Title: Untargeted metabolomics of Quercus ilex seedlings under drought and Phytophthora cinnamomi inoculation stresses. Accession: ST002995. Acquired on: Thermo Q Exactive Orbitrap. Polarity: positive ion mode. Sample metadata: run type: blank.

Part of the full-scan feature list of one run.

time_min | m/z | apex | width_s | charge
13.36 | 119.9792 | 8.1e5 | 12 | -
13.36 | 146.0026 | 3.2e5 | 7 | -
13.36 | 275.9342 | 2.0e5 | 5 | -
13.36 | 205.9874 | 1.6e6 | 42 | -
13.36 | 160.9897 | 8.3e5 | 12 | -
13.36 | 217.0679 | 8.1e5 | 7 | -
13.36 | 152.0083 | 7.8e5 | 11 | -
13.36 | 167.0310 | 4.0e5 | 8 | -
13.36 | 211.9532 | 3.6e5 | 6 | -
13.36 | 416.8723 | 3.1e5 | 16 | -
13.36 | 303.9218 | 2.7e5 | 6 | -
13.36 | 345.9055 | 2.4e5 | 8 | -
13.36 | 298.9507 | 2.1e5 | 6 | -
13.36 | 282.9825 | 2.0e5 | 2 | -
13.37 | 173.9612 | 2.4e5 | 11 | -
13.37 | 149.0199 | 2.4e5 | 5 | -
13.37 | 207.9663 | 1.9e5 | 3 | -
13.37 | 191.1427 | 1.4e6 | 38 | -
13.37 | 171.0258 | 3.6e5 | 7 | -
13.37 | 397.8769 | 2.5e5 | 7 | -
13.38 | 160.0053 | 1.8e6 | 14 | -
13.38 | 184.9293 | 1.0e6 | 16 | -
13.38 | 282.9063 | 8.3e5 | 14 | -
13.38 | 146.9738 | 6.5e5 | 17 | -
13.38 | 218.9842 | 6.3e5 | 21 | -
13.38 | 245.9786 | 3.2e5 | 12 | -
13.38 | 146.9801 | 2.6e5 | 9 | -
13.38 | 133.9601 | 2.5e5 | 15 | -
13.38 | 229.0677 | 2.3e5 | 5 | -
13.38 | 234.9306 | 2.0e5 | 4 | -
13.38 | 198.9848 | 6.4e5 | 40 | -
13.38 | 398.8621 | 5.9e5 | 12 | -
13.38 | 180.0279 | 4.3e5 | 10 | -
13.38 | 148.0018 | 3.6e5 | 11 | -
13.38 | 348.8570 | 3.3e5 | 23 | -
13.38 | 231.0111 | 3.2e5 | 15 | -
13.38 | 250.9561 | 2.4e5 | 15 | -
13.38 | 203.0160 | 2.3e5 | 43 | -
13.38 | 581.7500 | 2.0e5 | 4 | -
13.39 | 126.0420 | 3.5e5 | 15 | -
13.39 | 205.1221 | 2.7e5 | 31 | -
13.40 | 216.9480 | 2.1e5 | 11 | -
13.40 | 346.8907 | 7.5e5 | 12 | -
13.40 | 103.9553 | 4.1e5 | 30 | -
13.40 | 197.0026 | 3.7e5 | 11 | -
13.41 | 230.9349 | 1.5e6 | 16 | -
13.41 | 198.0969 | 7.6e5 | 20 | -
13.41 | 141.0544 | 6.8e5 | 46 | -
13.41 | 120.9944 | 6.0e5 | 11 | -
13.41 | 80.9733 | 3.4e5 | 52 | -
13.41 | 149.0959 | 2.2e5 | 1 | -
13.42 | 180.0863 | 1.2e6 | 30 | -
13.42 | 182.1020 | 1.2e6 | 28 | -
13.42 | 141.0023 | 1.1e6 | 25 | -
13.42 | 379.8752 | 1.0e6 | 16 | -
13.42 | 294.9195 | 5.1e5 | 11 | -
13.42 | 178.9997 | 4.4e5 | 16 | -
13.42 | 236.9838 | 4.3e5 | 19 | -
13.42 | 128.0704 | 4.1e5 | 23 | -
13.42 | 121.1010 | 3.8e5 | 37 | -
13.42 | 163.9834 | 3.8e5 | 6 | -
13.42 | 98.9883 | 3.1e5 | 8 | -
13.42 | 163.9825 | 2.2e5 | 5 | -
13.42 | 280.9114 | 1.9e5 | 6 | -
13.42 | 86.9525 | 1.0e6 | 18 | -
13.42 | 175.9881 | 4.3e5 | 20 | -
13.42 | 251.9090 | 2.2e5 | 11 | -
13.43 | 189.1271 | 6.6e5 | 29 | -
13.43 | 209.0806 | 5.7e5 | 31 | -
13.43 | 210.0969 | 4.7e5 | 26 | -
13.43 | 137.9898 | 2.3e5 | 17 | -
13.43 | 194.0073 | 1.8e6 | 17 | -
13.43 | 467.8076 | 3.5e5 | 14 | -
13.43 | 140.0704 | 2.5e5 | 30 | -
13.43 | 128.9635 | 2.1e5 | 6 | -
13.44 | 213.9524 | 8.8e5 | 17 | -
13.44 | 198.0068 | 3.2e5 | 13 | -
13.44 | 117.9913 | 2.2e5 | 11 | -
13.44 | 87.9602 | 4.5e5 | 20 | -
13.44 | 148.9756 | 2.2e5 | 6 | -
13.44 | 152.9028 | 1.9e5 | 4 | -
13.45 | 175.0322 | 3.1e5 | 15 | -
13.45 | 259.9579 | 2.3e5 | 19 | -
13.45 | 210.0182 | 8.5e5 | 18 | -
13.45 | 159.0649 | 5.8e5 | 39 | -
13.45 | 237.9828 | 4.5e5 | 15 | -
13.45 | 145.0857 | 4.4e5 | 29 | -
13.45 | 464.8126 | 3.7e5 | 13 | -
13.45 | 239.9784 | 2.7e5 | 14 | -
13.45 | 173.0348 | 2.3e5 | 12 | -
13.45 | 392.2871 | 2.0e5 | 9 | -
13.46 | 165.9806 | 6.4e5 | 30 | -
13.46 | 109.0646 | 3.4e5 | 34 | -
13.46 | 227.9744 | 2.6e5 | 14 | -
13.46 | 149.0230 | 5.0e5 | 4 | -
13.46 | 245.9849 | 4.5e5 | 19 | -
13.47 | 88.9682 | 9.2e5 | 17 | -
13.47 | 271.9089 | 3.0e5 | 27 | -
13.47 | 223.9973 | 2.8e5 | 17 | -
13.48 | 198.9086 | 5.3e5 | 43 | -
